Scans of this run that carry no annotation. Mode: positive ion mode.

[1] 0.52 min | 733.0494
112.9900 (0.056);
115.0356 (0.068);
131.0018 (0.324);
149.0133 (0.191);
377.0152 (0.187);
602.0272 (0.092);
622.0306 (0.640);
623.0459 (0.085);
644.0094 (1.000);
645.0098 (0.163)

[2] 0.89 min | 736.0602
115.0347 (0.049);
131.0012 (0.372);
149.0131 (0.117);
377.0187 (0.103);
602.0190 (0.070);
621.9676 (0.084);
622.0311 (0.746);
623.0317 (0.115);
644.0068 (1.000);
645.0173 (0.220)

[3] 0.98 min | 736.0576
115.0361 (0.069);
131.0010 (0.244);
149.0083 (0.056);
377.0185 (0.063);
602.0230 (0.084);
622.0286 (0.578);
623.0286 (0.078);
644.0077 (1.000);
645.0124 (0.202);
646.0137 (0.046)

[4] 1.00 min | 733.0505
115.0349 (0.151);
131.0004 (0.335);
149.0144 (0.079);
377.0139 (0.154);
602.0289 (0.145);
622.0287 (0.703);
644.0116 (1.000);
645.0126 (0.161)

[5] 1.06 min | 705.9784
602.0214 (0.211);
622.0276 (0.124);
644.0101 (1.000);
645.0152 (0.175);
705.9830 (0.098)

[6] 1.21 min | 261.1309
112.9915 (0.020);
131.0013 (0.197);
149.0128 (0.086);
158.9276 (0.018);
261.1302 (1.000)

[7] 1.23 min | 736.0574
115.0366 (0.084);
131.0021 (0.204);
149.0128 (0.057);
169.0163 (0.040);
377.0177 (0.116);
622.0272 (0.523);
623.0303 (0.102);
644.0087 (1.000);
645.0172 (0.152)

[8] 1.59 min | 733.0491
115.0373 (0.173);
131.0004 (0.316);
149.0089 (0.153);
377.0177 (0.221);
602.0212 (0.087);
622.0267 (0.774);
623.0232 (0.136);
644.0085 (1.000);
645.0132 (0.095)

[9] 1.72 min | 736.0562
115.0378 (0.145);
131.0011 (0.273);
132.0054 (0.058);
149.0126 (0.111);
377.0186 (0.084);
602.0208 (0.095);
622.0281 (0.558);
623.0333 (0.066);
644.0084 (1.000);
645.0139 (0.215)

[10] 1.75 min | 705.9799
602.0115 (0.101);
622.0289 (0.052);
644.0087 (1.000);
645.0159 (0.154);
705.9839 (0.163)

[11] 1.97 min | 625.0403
393.9713 (0.025);
455.9884 (0.021);
475.9933 (0.021);
477.9887 (0.045);
540.0060 (0.121);
558.0171 (0.037);
622.0287 (1.000);
623.0313 (0.175)

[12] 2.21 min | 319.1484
141.1067 (0.133);
147.0439 (0.377);
171.0989 (0.255);
231.0769 (0.172);
259.1160 (0.393);
261.1283 (0.798);
277.1288 (1.000);
278.1329 (0.144);
284.1134 (0.267);
302.1240 (0.176)

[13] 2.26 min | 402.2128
102.0933 (0.070);
115.9577 (0.070);
123.1159 (0.173);
133.9705 (0.127);
140.0694 (0.077);
145.0491 (0.323);
164.9845 (0.105);
202.1071 (1.000);
203.1086 (0.161);
402.2143 (0.169)

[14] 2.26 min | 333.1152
119.0501 (0.083);
147.0441 (1.000);
148.0468 (0.099);
151.0379 (0.060);
154.0870 (0.054);
155.1183 (0.059);
188.1747 (0.156);
204.1020 (0.531);
275.1110 (0.087);
333.1156 (0.363)

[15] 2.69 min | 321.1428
215.0814 (0.174);
228.0886 (0.179);
229.0957 (0.173);
229.1345 (0.160);
243.1130 (0.698);
244.1155 (0.157);
257.1288 (0.648);
258.1122 (0.400);
285.1231 (1.000);
286.1258 (0.160)

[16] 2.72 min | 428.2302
89.0607 (0.150);
124.0774 (0.143);
133.0851 (0.188);
180.1009 (0.121);
216.1246 (0.275);
246.1325 (0.112);
304.1440 (0.255);
305.1514 (0.275);
425.2319 (0.112);
428.2296 (1.000)

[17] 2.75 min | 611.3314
343.1662 (0.189);
344.1735 (0.197);
465.2223 (0.173);
466.2312 (0.600);
467.2413 (0.643);
468.2468 (0.296);
591.3203 (0.369);
592.3184 (0.182);
609.3295 (0.179);
611.3259 (1.000)

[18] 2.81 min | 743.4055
133.0864 (0.033);
383.1458 (1.000);
384.1492 (0.235);
385.1515 (0.049);
740.8985 (0.022);
743.4034 (0.252)

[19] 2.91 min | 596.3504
343.1644 (0.475);
344.1716 (1.000);
345.1765 (0.427);
468.2474 (0.182);
469.2530 (0.166);
470.2632 (0.315);
471.2662 (0.082);
593.3304 (0.229);
594.3347 (0.147);
596.3508 (0.068)

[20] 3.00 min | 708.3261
151.0381 (0.950);
233.0760 (0.167);
262.1073 (0.166);
349.1943 (0.266);
351.1695 (0.184);
379.1131 (1.000);
380.1160 (0.212);
613.2877 (0.421);
614.2905 (0.225);
704.7351 (0.154)

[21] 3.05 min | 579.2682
133.0851 (0.147);
137.0585 (0.106);
151.0385 (0.705);
203.1062 (0.107);
204.0995 (0.314);
312.0734 (0.250);
392.0994 (1.000);
393.1048 (0.142);
395.1080 (0.149);
579.2675 (0.291)

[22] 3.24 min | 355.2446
117.0691 (0.031);
137.0599 (0.076);
145.0647 (0.102);
151.0386 (1.000);
151.0751 (0.051);
152.0408 (0.034);
173.0584 (0.077);
205.0847 (0.120);
233.0793 (0.105);
307.0960 (0.051)

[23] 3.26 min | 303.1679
124.0743 (0.109);
148.0738 (0.095);
180.1009 (0.088);
215.1167 (0.154);
228.1234 (0.098);
229.1325 (0.101);
230.1380 (0.146);
243.1469 (1.000);
244.1503 (0.120);
303.1686 (0.216)

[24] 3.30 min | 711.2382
133.0851 (0.114);
137.0579 (0.093);
144.0752 (0.090);
151.0376 (1.000);
177.1101 (0.080);
233.0806 (0.143);
259.0943 (0.081);
311.1235 (0.086);
499.1663 (0.087);
708.7292 (0.090)

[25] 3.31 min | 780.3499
133.0852 (0.067);
147.0437 (0.161);
151.0372 (0.131);
208.0980 (0.238);
410.2006 (0.076);
616.3025 (0.195);
634.3140 (1.000);
635.3146 (0.488);
636.3177 (0.127);
777.2922 (0.063)

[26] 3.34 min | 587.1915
151.0388 (1.000);
152.0424 (0.108);
195.0815 (0.049);
255.1016 (0.228);
256.1039 (0.054);
283.0959 (0.311);
284.0979 (0.070);
407.1492 (0.157);
466.2325 (0.051);
584.1592 (0.067)

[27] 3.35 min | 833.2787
151.0388 (1.000);
152.0413 (0.060);
153.0538 (0.189);
259.0954 (0.061);
325.1068 (0.052);
400.3602 (0.060);
513.1909 (0.043);
663.2227 (0.046);
681.2337 (0.246);
682.2393 (0.119)

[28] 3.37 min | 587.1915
151.0391 (1.000);
152.0426 (0.084);
255.1023 (0.217);
283.0959 (0.340);
343.1659 (0.118);
407.1481 (0.103);
464.2160 (0.178);
465.2248 (0.114);
466.2305 (0.124);
558.0112 (0.061)

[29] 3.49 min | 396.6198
115.9597 (0.248);
131.0878 (0.174);
151.0396 (1.000);
157.0624 (0.198);
174.9707 (0.200);
227.0317 (0.178);
260.0289 (0.258);
271.1173 (0.382);
296.0809 (0.162);
310.0847 (0.194)

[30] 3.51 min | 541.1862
137.0588 (0.095);
151.0387 (0.374);
162.1118 (0.152);
175.0733 (0.040);
191.0726 (0.079);
317.1223 (0.045);
321.1142 (0.071);
333.1192 (0.042);
335.1290 (0.069);
539.1666 (1.000)

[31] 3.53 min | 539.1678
137.0594 (0.257);
151.0380 (1.000);
175.0746 (0.198);
191.0697 (0.514);
317.1157 (0.204);
321.1101 (0.268);
333.1091 (0.146);
335.1266 (0.149);
347.1291 (0.166);
539.1665 (0.431)

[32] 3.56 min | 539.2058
137.0592 (0.102);
151.0387 (1.000);
175.0749 (0.057);
191.0701 (0.117);
317.1166 (0.087);
321.1105 (0.083);
333.1115 (0.080);
335.1278 (0.065);
349.1423 (0.062);
359.1277 (0.071)

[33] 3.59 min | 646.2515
137.0595 (0.177);
175.0748 (0.082);
187.0749 (0.153);
201.0906 (0.179);
297.1121 (1.000);
298.1155 (0.183);
321.1118 (0.139);
333.1113 (0.109);
335.1278 (0.202);
347.1284 (0.075)

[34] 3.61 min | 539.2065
137.0592 (0.545);
151.0385 (1.000);
175.0754 (0.214);
191.0699 (0.464);
317.1166 (0.271);
321.1120 (0.265);
333.1121 (0.224);
335.1270 (0.170);
347.1273 (0.250);
349.1421 (0.172)

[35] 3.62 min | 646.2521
137.0594 (0.175);
187.0752 (0.145);
201.0906 (0.148);
297.1118 (1.000);
298.1159 (0.197);
299.1250 (0.067);
321.1122 (0.116);
333.1129 (0.103);
335.1273 (0.170);
521.1956 (0.069)

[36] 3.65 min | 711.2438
137.0596 (0.055);
151.0386 (0.757);
152.0425 (0.055);
297.1122 (0.036);
367.1518 (1.000);
368.1549 (0.217);
385.1082 (0.036);
481.1671 (0.052);
544.2815 (0.032);
562.2903 (0.054)

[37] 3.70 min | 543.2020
137.0589 (0.147);
151.0389 (1.000);
191.0694 (0.143);
277.0018 (0.167);
279.0009 (0.334);
280.9966 (0.191);
300.9970 (0.124);
318.1211 (0.126);
350.1480 (0.135);
417.1350 (0.238)

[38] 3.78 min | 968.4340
147.0435 (0.093);
396.1794 (0.171);
397.1812 (0.055);
465.2366 (0.080);
613.2892 (0.053);
820.3797 (0.078);
822.3954 (1.000);
823.3989 (0.493);
824.4052 (0.163);
968.4361 (0.168)

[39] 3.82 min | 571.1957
137.0595 (0.761);
151.0385 (1.000);
152.0425 (0.124);
175.0385 (0.211);
199.0750 (0.201);
362.1146 (0.223);
388.1319 (0.174);
390.1462 (0.205);
525.1897 (0.247);
571.1907 (0.228)

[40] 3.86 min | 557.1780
137.0611 (0.132);
140.0700 (0.098);
151.0402 (0.112);
171.1386 (0.089);
313.1110 (0.094);
415.2862 (0.054);
432.2471 (0.079);
437.2680 (0.092);
523.2968 (0.102);
557.1773 (1.000)

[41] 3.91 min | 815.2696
151.0387 (1.000);
152.0438 (0.114);
153.0546 (0.452);
311.0912 (0.302);
327.0862 (0.426);
328.0923 (0.115);
497.1592 (0.226);
498.1658 (0.102);
499.1775 (0.144);
662.2095 (0.108)

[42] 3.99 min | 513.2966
150.0552 (0.039);
152.0707 (0.163);
153.0763 (0.038);
204.1012 (0.912);
205.1067 (0.129);
335.1367 (0.038);
429.2242 (0.036);
447.2417 (0.039);
465.2525 (0.048);
513.2966 (1.000)

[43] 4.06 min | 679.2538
137.0591 (0.363);
151.0387 (1.000);
293.0805 (0.360);
319.0970 (0.177);
325.1071 (0.420);
351.1199 (0.206);
437.1943 (0.286);
526.2003 (0.287);
676.2314 (0.180);
677.2367 (0.355)

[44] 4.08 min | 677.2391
137.0590 (0.383);
151.0387 (1.000);
293.0804 (0.474);
294.0870 (0.139);
319.0950 (0.327);
325.1076 (0.496);
351.1229 (0.276);
437.1949 (0.199);
526.1986 (0.359);
677.2360 (0.224)

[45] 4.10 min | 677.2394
137.0597 (0.310);
151.0388 (1.000);
293.0815 (0.451);
319.0952 (0.284);
325.1069 (0.647);
326.1111 (0.172);
337.1444 (0.232);
351.1229 (0.275);
526.1987 (0.399);
677.2372 (0.353)

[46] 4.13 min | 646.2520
137.0589 (0.386);
175.0746 (0.132);
187.0749 (0.236);
201.0909 (0.345);
297.1112 (1.000);
298.1151 (0.172);
321.1093 (0.193);
333.1120 (0.271);
335.1287 (0.377);
521.1937 (0.136)

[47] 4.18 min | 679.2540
137.0595 (0.569);
151.0388 (0.771);
153.0542 (0.202);
297.1123 (0.250);
325.1075 (0.193);
351.1566 (0.327);
364.1307 (1.000);
365.1343 (0.267);
526.1984 (0.237);
527.2053 (0.370)

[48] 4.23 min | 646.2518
137.0598 (0.290);
187.0759 (0.353);
201.0905 (0.507);
297.1123 (1.000);
298.1148 (0.195);
299.1259 (0.155);
321.1135 (0.188);
333.1118 (0.299);
335.1289 (0.164);
347.1284 (0.140)

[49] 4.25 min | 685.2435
137.0594 (0.446);
151.0384 (0.364);
151.0750 (0.559);
203.1063 (0.409);
233.0792 (0.778);
311.1268 (1.000);
327.1581 (0.459);
357.1325 (0.935);
358.1364 (0.213);
685.2385 (0.529)

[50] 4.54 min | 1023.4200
137.0581 (0.128);
151.0389 (1.000);
151.0724 (0.076);
152.0415 (0.096);
205.1221 (0.108);
259.0971 (0.125);
497.1590 (0.459);
498.1612 (0.116);
1005.3992 (0.078);
1006.4043 (0.100)

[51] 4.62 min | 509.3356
166.0876 (0.122);
219.1737 (0.119);
328.1921 (0.102);
384.2527 (1.000);
385.2559 (0.247);
386.2610 (0.035)

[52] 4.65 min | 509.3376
93.0659 (0.039);
137.0596 (0.043);
166.0865 (0.145);
219.1727 (0.115);
328.1895 (0.106);
382.1685 (0.036);
383.2557 (0.069);
384.2534 (1.000);
385.2538 (0.250);
386.2551 (0.040)

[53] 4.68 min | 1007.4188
137.0596 (0.338);
151.0381 (1.000);
151.0759 (0.070);
205.1227 (0.191);
217.1224 (0.092);
259.0973 (0.154);
339.1562 (0.064);
347.1269 (0.096);
483.1826 (0.488);
484.1832 (0.149)

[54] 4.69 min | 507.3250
137.0587 (0.021);
159.1187 (0.022);
219.1719 (0.048);
328.1907 (0.035);
382.2355 (0.060);
383.2458 (1.000);
384.2523 (0.829);
385.2602 (0.131);
386.2596 (0.023);
507.3216 (0.188)

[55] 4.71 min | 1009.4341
137.0592 (0.389);
151.0389 (1.000);
152.0418 (0.071);
205.1220 (0.118);
259.0972 (0.108);
349.1395 (0.094);
483.1811 (0.477);
484.1824 (0.196);
501.1999 (0.073);
1007.4301 (0.069)

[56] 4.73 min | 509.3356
137.0590 (0.128);
171.0811 (0.043);
203.1060 (0.117);
328.1894 (0.069);
382.2333 (0.050);
383.2468 (0.870);
384.2538 (1.000);
385.2565 (0.189);
507.3245 (0.164);
509.3392 (0.103)

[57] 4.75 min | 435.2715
111.0433 (0.023);
127.0351 (0.038);
156.0762 (0.029);
173.0786 (0.031);
186.0867 (0.032);
215.0886 (1.000);
216.0918 (0.086);
217.1022 (0.095);
435.2705 (0.497)

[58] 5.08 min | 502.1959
151.0394 (0.060);
163.0754 (0.068);
217.0902 (0.061);
219.1732 (0.071);
321.1111 (0.050);
340.1292 (0.102);
379.1495 (0.059);
487.1746 (0.070);
488.1841 (0.070);
502.1984 (1.000)

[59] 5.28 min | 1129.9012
149.1318 (0.030);
195.1380 (0.027);
249.1848 (0.025);
263.2007 (0.026);
323.2732 (0.045);
341.2835 (0.140);
342.2868 (0.037);
359.2945 (1.000);
360.2978 (0.270);
361.3012 (0.032)

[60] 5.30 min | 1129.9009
177.1628 (0.039);
195.1372 (0.046);
245.2256 (0.039);
249.1843 (0.043);
323.2747 (0.047);
341.2839 (0.200);
342.2890 (0.048);
359.2942 (1.000);
360.2965 (0.276);
361.3017 (0.039)
